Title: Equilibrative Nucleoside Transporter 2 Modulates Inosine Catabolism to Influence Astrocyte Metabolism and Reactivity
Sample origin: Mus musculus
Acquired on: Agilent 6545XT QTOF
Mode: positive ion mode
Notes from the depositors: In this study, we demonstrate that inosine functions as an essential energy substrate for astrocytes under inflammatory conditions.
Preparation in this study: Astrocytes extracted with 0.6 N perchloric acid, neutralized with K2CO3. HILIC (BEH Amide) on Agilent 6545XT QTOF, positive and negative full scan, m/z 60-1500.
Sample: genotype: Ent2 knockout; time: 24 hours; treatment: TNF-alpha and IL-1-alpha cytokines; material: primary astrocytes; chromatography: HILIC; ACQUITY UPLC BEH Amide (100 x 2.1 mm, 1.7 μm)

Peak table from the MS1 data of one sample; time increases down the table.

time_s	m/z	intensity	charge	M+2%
50	113.060	4.5e2	-	-
50	135.081	1.4e3	-	-
50	251.999	1.1e3	-	-
50	281.138	1.1e3	-	-
50	725.920	8.3e2	-	-
50	959.884	6.7e2	-	-
50	1076.867	5.9e2	-	-
51	288.289	1.5e3	1	-
51	487.961	1.5e3	-	-
51	485.964	1.1e3	-	-
51	604.944	9.3e2	-	-
51	957.888	8.4e2	-	-
51	253.996	7.3e2	-	-
51	602.946	5.2e2	-	-
51	142.122	4.4e2	-	-
51	295.117	3.4e2	-	-
51	719.929	1.0e3	-	-
51	955.890	8.5e2	-	-
51	387.192	8.1e2	-	-
51	840.906	7.3e2	-	-
51	403.201	4.3e2	-	-
51	842.902	3.8e2	-	-
52	838.908	6.9e2	-	-
52	1193.849	3.1e2	-	-
53	606.941	5.6e2	-	-
53	142.035	4.2e2	-	-
54	489.958	8.3e2	-	-
54	1072.872	6.0e2	-	-
54	1191.850	3.5e2	-	-
55	1074.870	7.9e2	-	-
55	142.122	3.0e2	-	-
55	279.180	1.5e3	-	-
55	273.166	1.3e3	-	-
55	560.363	1.2e3	-	-
55	301.161	1.2e3	-	-
55	476.305	1.2e3	-	-
55	323.206	1.2e3	-	-
55	59.049	1.0e3	-	-
55	345.187	9.9e2	-	-
55	520.331	9.1e2	-	-
55	564.357	7.6e2	-	-
55	372.976	7.6e2	-	-
56	432.279	1.5e3	-	-
56	388.254	1.2e3	-	-
56	124.024	9.0e2	-	-
56	226.180	4.4e2	-	-
56	158.997	3.2e2	-	-
56	82.998	1.1e3	-	-
56	143.019	3.3e2	-	-
57	172.133	3.9e2	-	-
58	101.008	3.2e2	-	-
59	305.157	1.1e3	-	-
59	261.130	1.3e3	-	-
59	193.163	8.5e2	-	-
59	139.092	2.9e2	-	-
60	141.110	8.0e2	-	-
60	300.201	4.4e2	-	-
60	72.080	4.3e2	-	-
60	215.223	1.1e3	-	-
60	194.117	1.0e3	-	-
60	227.223	9.5e2	-	-
60	728.878	5.1e2	-	-
60	91.054	4.4e2	-	-
60	109.076	4.0e2	-	-
60	434.311	3.8e2	-	-
61	473.264	8.9e2	-	-
61	146.165	7.4e2	-	-
61	129.139	7.2e2	-	-
61	158.166	4.4e2	-	-
61	104.071	4.2e2	-	-
61	222.113	4.0e2	-	-
61	271.175	3.3e2	-	-
61	127.122	3.1e2	-	-
61	227.181	9.0e2	-	-
61	203.223	7.9e2	-	-
61	124.076	4.4e2	-	-
61	255.003	4.2e2	-	-
61	105.954	3.3e2	-	-
62	228.194	2.8e2	-	-
62	490.919	2.9e2	-	-
63	606.940	3.1e2	-	-
64	602.946	3.3e2	-	-
65	344.227	9.1e2	-	-
65	134.063	7.6e2	-	-
65	139.088	6.3e2	-	-
65	300.201	5.1e2	-	-
65	87.044	4.9e2	-	-
65	476.305	4.5e2	-	-
66	327.200	8.6e2	-	-
66	202.180	6.7e2	-	-
66	108.044	1.1e3	-	-
66	133.086	1.0e3	-	-
66	140.071	5.2e2	-	-
67	130.159	1.4e3	-	-
67	187.053	1.2e3	-	-
67	226.179	7.2e2	-	-
67	143.082	5.3e2	-	-
67	82.029	4.7e2	-	-
67	84.003	3.8e2	-	-
67	404.087	3.4e2	-	-
67	286.997	6.5e2	-	-
67	138.938	5.3e2	-	-
67	177.112	4.3e2	-	-
67	168.011	3.9e2	-	-
67	81.045	3.8e2	-	-
67	283.949	3.1e2	-	-
67	100.076	3.0e2	-	-
68	95.060	4.0e2	-	-
68	402.070	3.5e2	-	-
68	386.083	5.4e2	-	-
68	158.165	3.8e2	-	-
69	100.112	5.1e2	-	-
69	82.997	2.6e2	-	-
69	85.910	3.3e2	-	-
69	118.122	2.4e2	-	-
70	72.081	3.0e2	-	-
70	143.117	3.8e2	-	-
70	724.883	3.0e2	-	-
70	731.836	3.0e2	-	-
71	399.346	6.3e2	-	-
71	444.404	2.7e2	-	-
72	228.195	5.2e2	-	-
72	105.954	4.5e2	-	-
72	149.096	3.7e2	-	-
72	251.981	3.6e2	-	-
72	139.051	5.1e2	-	-
72	135.081	4.3e2	-	-
73	149.024	8.1e2	-	-
73	427.377	6.7e2	-	-
73	101.060	6.5e2	-	-
73	223.977	4.4e2	-	-
73	492.916	3.8e2	-	-
73	166.061	3.8e2	-	-
73	141.969	3.6e2	-	-
73	384.259	3.0e2	-	-
73	372.977	2.9e2	-	-
73	375.935	6.5e2	-	-
73	115.076	5.8e2	-	-
73	139.087	4.7e2	-	-
73	239.127	4.1e2	-	-
73	209.154	3.8e2	-	-
73	255.195	3.7e2	-	-
73	165.093	3.0e2	-	-
74	139.972	9.6e2	-	-
74	134.063	7.6e2	-	-
74	373.936	6.2e2	-	-
74	726.881	6.0e2	-	-
74	391.284	4.7e2	-	-
74	211.134	4.7e2	-	-
74	101.040	3.9e2	-	-
74	141.110	3.7e2	-	-
74	172.112	3.6e2	-	-
74	389.911	3.5e2	-	-
74	490.919	3.3e2	-	-
74	77.038	1.6e3	-	-
74	167.107	1.2e3	-	-
74	206.190	4.3e2	-	-
74	316.321	3.9e2	-	-
74	251.184	2.7e2	-	-
74	149.132	2.7e2	-	-
75	139.076	1.0e3	-	-
75	215.126	9.6e2	-	-
75	99.044	8.2e2	-	-
75	84.003	7.7e2	-	-
75	153.091	6.4e2	-	-
75	90.091	6.2e2	-	-
75	161.107	5.4e2	-	-
75	317.174	5.1e2	-	-
75	86.970	4.0e2	-	-
75	222.149	3.5e2	-	-
75	269.247	2.5e2	-	-
75	79.054	1.4e3	-	-
75	235.019	1.3e3	-	-
75	83.050	1.2e3	-	-
75	134.096	1.1e3	-	-
75	176.143	8.3e2	-	-
75	118.013	7.3e2	-	-
75	390.918	5.3e2	-	-
75	346.124	5.2e2	-	-
75	238.181	5.1e2	-	-
75	191.154	5.0e2	-	-
75	212.128	4.2e2	-	-
75	147.091	4.0e2	-	-
76	120.081	1.6e3	-	-
76	372.140	1.4e3	-	-
76	124.086	1.4e3	-	-
76	178.158	1.4e3	-	-
76	95.086	1.1e3	-	-
76	178.122	9.6e2	-	-
76	124.110	7.8e2	-	-
76	176.875	7.3e2	-	-
76	248.051	6.7e2	-	-
76	159.059	6.6e2	-	-
76	374.945	6.5e2	-	-
76	208.170	5.7e2	-	-
76	144.081	5.6e2	-	-
76	198.127	5.2e2	-	-
76	172.096	5.2e2	-	-
76	157.943	5.1e2	-	-
76	203.976	4.7e2	-	-
